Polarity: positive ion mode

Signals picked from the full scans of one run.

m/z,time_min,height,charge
146.164,0.70,3.4e2,-
109.999,0.72,8.2e2,-
556.841,0.72,5.3e2,1
426.887,0.72,4.3e2,-
398.895,0.72,3.8e2,1
640.861,0.72,3.7e2,1
654.841,0.72,3.5e2,-
112.007,0.72,3.4e2,-
312.914,0.72,3.3e2,1
672.815,0.72,2.9e2,1
639.863,0.72,2.9e2,-
540.865,0.72,2.7e2,-
239.965,0.72,2.7e2,-
225.986,0.72,2.6e2,1
428.889,0.72,2.4e2,-
671.815,0.72,2.4e2,-
657.837,0.72,2.4e2,-
542.860,0.72,2.3e2,1
382.919,0.72,2.3e2,-
414.873,0.72,2.2e2,-
686.791,0.72,2.2e2,1
128.021,0.72,2.1e2,-
114.989,0.72,2.1e2,-
202.971,0.72,2.0e2,-
151.035,0.72,1.8e2,1
541.865,0.72,1.7e2,-
184.961,0.72,1.5e2,-
588.796,0.72,1.4e2,1
383.920,0.72,1.4e2,-
198.935,0.73,8.8e2,-
223.985,0.73,7.2e2,-
442.865,0.73,6.5e2,1
214.915,0.73,5.0e2,1
200.969,0.73,4.4e2,-
125.985,0.73,4.4e2,-
458.842,0.73,3.8e2,1
656.841,0.73,3.6e2,-
572.817,0.73,3.5e2,1
328.891,0.73,3.4e2,-
111.010,0.73,3.4e2,-
